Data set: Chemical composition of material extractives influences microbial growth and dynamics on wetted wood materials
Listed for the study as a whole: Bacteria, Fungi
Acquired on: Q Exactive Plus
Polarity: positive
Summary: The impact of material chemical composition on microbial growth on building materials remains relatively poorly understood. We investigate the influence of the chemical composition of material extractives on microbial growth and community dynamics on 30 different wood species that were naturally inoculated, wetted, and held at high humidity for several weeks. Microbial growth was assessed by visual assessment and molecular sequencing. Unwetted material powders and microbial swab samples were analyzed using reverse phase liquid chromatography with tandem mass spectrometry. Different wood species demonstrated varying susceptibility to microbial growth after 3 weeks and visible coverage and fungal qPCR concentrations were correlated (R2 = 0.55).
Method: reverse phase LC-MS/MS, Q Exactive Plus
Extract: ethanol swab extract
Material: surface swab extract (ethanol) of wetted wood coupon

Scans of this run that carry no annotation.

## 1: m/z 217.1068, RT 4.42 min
m_z=155.0699 | h=100.00
m_z=173.0805 | h=79.25
m_z=217.1064 | h=59.91
m_z=111.0438 | h=52.54
m_z=83.0489 | h=22.14
m_z=69.0699 | h=12.46
m_z=101.0595 | h=11.00
m_z=199.0960 | h=8.27
m_z=156.0732 | h=7.98
m_z=111.1166 | h=6.05

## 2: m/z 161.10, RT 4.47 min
m_z=84.9595 | h=100.00
m_z=133.0646 | h=55.66
m_z=113.9634 | h=41.97
m_z=118.0317 | h=31.84
m_z=75.0260 | h=29.13
m_z=99.9690 | h=28.76
m_z=98.9611 | h=20.30
m_z=117.9797 | h=20.09
m_z=92.0522 | h=18.81
m_z=114.9560 | h=14.73

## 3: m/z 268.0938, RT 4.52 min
m_z=195.1012 | h=100.00
m_z=177.0902 | h=72.17
m_z=185.0125 | h=23.24
m_z=98.9841 | h=22.95
m_z=203.0225 | h=21.48
m_z=268.0945 | h=8.47
m_z=113.9637 | h=5.90
m_z=83.0849 | h=5.73
m_z=177.8832 | h=5.64

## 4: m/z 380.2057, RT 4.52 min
m_z=125.0231 | h=100.00
m_z=229.0855 | h=19.15
m_z=246.1119 | h=10.78
m_z=185.0957 | h=5.37
m_z=155.0575 | h=5.23

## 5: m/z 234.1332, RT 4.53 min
m_z=217.1067 | h=100.00
m_z=173.0805 | h=53.42
m_z=155.0699 | h=36.25
m_z=111.0438 | h=17.57
m_z=189.0208 | h=12.40
m_z=105.0335 | h=11.44
m_z=218.1111 | h=9.75
m_z=199.0969 | h=7.58
m_z=100.1118 | h=4.22
m_z=163.0052 | h=4.11

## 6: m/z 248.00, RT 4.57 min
m_z=125.0232 | h=100.00
m_z=126.0265 | h=77.25
m_z=230.0890 | h=25.95
m_z=127.0276 | h=12.26
m_z=69.0335 | h=7.01
m_z=186.0992 | h=6.01
m_z=156.0614 | h=4.92
m_z=155.0578 | h=4.87
m_z=231.0912 | h=4.42

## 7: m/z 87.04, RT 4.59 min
m_z=56.9650 | h=100.00
m_z=87.0439 | h=64.16
m_z=70.0651 | h=33.01
m_z=69.0335 | h=24.01
m_z=61.0074 | h=8.67
m_z=70.0124 | h=8.40
m_z=70.9803 | h=4.52

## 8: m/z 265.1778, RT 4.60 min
m_z=125.0232 | h=100.00
m_z=120.0807 | h=38.21
m_z=177.0905 | h=23.41
m_z=229.0861 | h=19.26
m_z=126.0266 | h=17.13
m_z=118.0857 | h=4.96
m_z=69.0337 | h=4.13

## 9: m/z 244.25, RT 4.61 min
m_z=130.9661 | h=100.00
m_z=96.9609 | h=44.60
m_z=128.9498 | h=32.37
m_z=113.9634 | h=21.22
m_z=203.0227 | h=17.32
m_z=114.9717 | h=16.46
m_z=185.0118 | h=8.84
m_z=148.9766 | h=8.83
m_z=203.0590 | h=7.48
m_z=89.9397 | h=7.31

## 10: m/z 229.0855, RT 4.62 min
m_z=229.0858 | h=100.00
m_z=125.0232 | h=89.45
m_z=201.0907 | h=40.94
m_z=131.0488 | h=22.46
m_z=155.0489 | h=11.39
m_z=69.0333 | h=10.75
m_z=141.0697 | h=9.64
m_z=169.0645 | h=9.25
m_z=186.0678 | h=4.52
m_z=126.0266 | h=3.76

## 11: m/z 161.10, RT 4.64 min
m_z=84.9596 | h=100.00
m_z=113.9636 | h=69.82
m_z=133.0647 | h=62.01
m_z=99.9691 | h=46.04
m_z=98.9613 | h=37.55
m_z=118.0317 | h=34.06
m_z=117.9797 | h=32.08
m_z=75.0260 | h=26.00
m_z=92.0525 | h=23.27
m_z=114.9560 | h=14.65

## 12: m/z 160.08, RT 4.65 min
m_z=113.9635 | h=100.00
m_z=97.9686 | h=25.10
m_z=118.0317 | h=23.88
m_z=72.9370 | h=15.47
m_z=75.0260 | h=14.60
m_z=133.0646 | h=12.82
m_z=92.0524 | h=10.89
m_z=141.9582 | h=10.19
m_z=56.9424 | h=8.33
m_z=127.9791 | h=5.79

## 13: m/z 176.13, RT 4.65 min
m_z=149.0232 | h=100.00
m_z=96.9609 | h=21.39
m_z=128.9506 | h=20.51
m_z=158.1174 | h=9.96
m_z=176.1281 | h=9.66
m_z=117.9348 | h=8.45
m_z=135.9453 | h=6.02
m_z=100.1119 | h=5.65
m_z=106.9920 | h=5.46
m_z=114.9715 | h=5.41

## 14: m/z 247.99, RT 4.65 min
m_z=125.0232 | h=100.00
m_z=126.0265 | h=77.59
m_z=230.0891 | h=25.20
m_z=127.0276 | h=11.47
m_z=186.0993 | h=6.82
m_z=69.0335 | h=6.57
m_z=156.0614 | h=5.76
m_z=155.0580 | h=5.22
m_z=231.0913 | h=4.04

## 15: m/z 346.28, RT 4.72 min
m_z=75.0259 | h=100.00
m_z=286.2187 | h=76.37
m_z=304.2291 | h=36.35
m_z=117.0727 | h=18.65
m_z=287.2217 | h=12.10
m_z=93.0363 | h=7.68

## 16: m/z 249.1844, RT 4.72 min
m_z=161.0958 | h=100.00
m_z=127.0276 | h=46.41
m_z=126.0265 | h=31.08
m_z=118.0775 | h=24.84
m_z=125.0232 | h=22.51
m_z=231.0907 | h=11.00
m_z=96.9608 | h=10.39
m_z=158.9611 | h=8.86
m_z=128.9505 | h=8.01
m_z=162.0998 | h=7.35

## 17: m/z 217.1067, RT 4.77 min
m_z=155.0701 | h=100.00
m_z=173.0806 | h=88.09
m_z=217.1066 | h=62.89
m_z=111.0439 | h=53.86
m_z=83.0490 | h=23.66
m_z=69.0698 | h=12.56
m_z=101.0595 | h=11.39
m_z=199.0960 | h=7.60
m_z=156.0734 | h=7.14
m_z=89.0594 | h=6.27

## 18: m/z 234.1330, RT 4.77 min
m_z=217.1064 | h=100.00
m_z=173.0804 | h=52.15
m_z=155.0699 | h=39.23
m_z=111.0439 | h=23.24
m_z=189.0210 | h=14.09
m_z=105.0336 | h=12.25
m_z=199.0959 | h=7.28
m_z=101.0597 | h=7.26
m_z=218.1105 | h=6.25

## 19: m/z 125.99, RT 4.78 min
m_z=69.0334 | h=100.00
m_z=84.9594 | h=25.32
m_z=81.0696 | h=6.74
m_z=70.0368 | h=5.77
m_z=89.9395 | h=4.61
m_z=53.0386 | h=4.38
m_z=57.0709 | h=4.26

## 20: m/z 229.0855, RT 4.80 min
m_z=229.0857 | h=100.00
m_z=125.0231 | h=82.96
m_z=201.0907 | h=47.34
m_z=131.0488 | h=22.16
m_z=69.0334 | h=14.05
m_z=155.0486 | h=9.88
m_z=186.0672 | h=9.80
m_z=141.0701 | h=8.27
m_z=183.0804 | h=7.37
m_z=169.0650 | h=6.37

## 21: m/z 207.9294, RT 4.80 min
m_z=84.9595 | h=100.00
m_z=73.0647 | h=54.54
m_z=59.0493 | h=38.60
m_z=125.9860 | h=26.03
m_z=55.9345 | h=5.73
m_z=105.9344 | h=4.09

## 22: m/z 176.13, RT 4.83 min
m_z=149.0231 | h=100.00
m_z=96.9608 | h=20.26
m_z=128.9506 | h=19.13
m_z=158.1175 | h=9.03
m_z=176.1281 | h=8.65
m_z=117.9347 | h=8.31
m_z=135.9454 | h=6.28
m_z=100.1119 | h=6.09
m_z=114.9712 | h=5.16
m_z=55.9346 | h=4.18

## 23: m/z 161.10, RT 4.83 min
m_z=84.9596 | h=100.00
m_z=113.9635 | h=52.00
m_z=133.0646 | h=51.51
m_z=99.9690 | h=42.09
m_z=118.0318 | h=37.48
m_z=75.0260 | h=23.84
m_z=98.9613 | h=22.18
m_z=117.9795 | h=21.36
m_z=92.0525 | h=17.53
m_z=114.9561 | h=14.21

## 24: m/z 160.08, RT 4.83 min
m_z=113.9635 | h=100.00
m_z=118.0316 | h=23.93
m_z=97.9686 | h=23.90
m_z=72.9370 | h=15.98
m_z=75.0260 | h=15.75
m_z=92.0525 | h=14.62
m_z=133.0645 | h=12.51
m_z=141.9584 | h=11.55
m_z=56.9424 | h=9.72
m_z=127.9793 | h=5.36

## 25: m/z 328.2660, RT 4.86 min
m_z=75.0259 | h=100.00
m_z=98.9840 | h=97.31
m_z=136.0755 | h=19.68
m_z=286.2197 | h=5.74
m_z=93.0366 | h=4.93
m_z=77.0211 | h=4.62

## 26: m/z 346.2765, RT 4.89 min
m_z=75.0260 | h=100.00
m_z=286.2192 | h=60.79
m_z=185.0804 | h=33.84
m_z=304.2295 | h=27.08
m_z=153.0545 | h=19.21
m_z=117.0728 | h=15.31
m_z=93.0367 | h=9.59
m_z=287.2222 | h=7.53
m_z=187.1445 | h=7.10
m_z=242.2301 | h=4.74

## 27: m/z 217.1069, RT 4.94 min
m_z=155.0701 | h=100.00
m_z=173.0808 | h=82.32
m_z=217.1067 | h=55.47
m_z=111.0440 | h=52.44
m_z=83.0491 | h=23.99
m_z=69.0699 | h=14.07
m_z=101.0596 | h=7.34
m_z=199.0964 | h=7.10
m_z=55.0543 | h=6.25
m_z=89.0593 | h=6.06

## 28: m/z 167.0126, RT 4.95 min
m_z=84.9595 | h=100.00
m_z=105.9628 | h=12.02
m_z=73.0647 | h=11.92
m_z=149.0232 | h=9.63
m_z=111.0204 | h=8.48
m_z=107.0854 | h=8.40
m_z=142.9669 | h=6.60
m_z=149.0450 | h=5.16
m_z=126.9720 | h=5.08
m_z=108.9612 | h=4.93

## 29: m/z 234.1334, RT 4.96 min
m_z=217.1068 | h=100.00
m_z=173.0807 | h=58.79
m_z=155.0700 | h=42.24
m_z=111.0439 | h=23.14
m_z=189.0208 | h=10.78
m_z=105.0332 | h=9.76
m_z=218.1100 | h=8.86
m_z=199.0960 | h=8.60
m_z=83.0489 | h=7.32
m_z=207.0312 | h=6.77

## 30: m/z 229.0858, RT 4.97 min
m_z=229.0856 | h=100.00
m_z=125.0232 | h=75.29
m_z=201.0904 | h=37.48
m_z=131.0489 | h=21.92
m_z=115.9640 | h=17.97
m_z=69.0332 | h=8.72
m_z=155.0484 | h=8.53
m_z=141.0696 | h=6.93
m_z=163.9391 | h=6.72
m_z=145.9294 | h=6.34
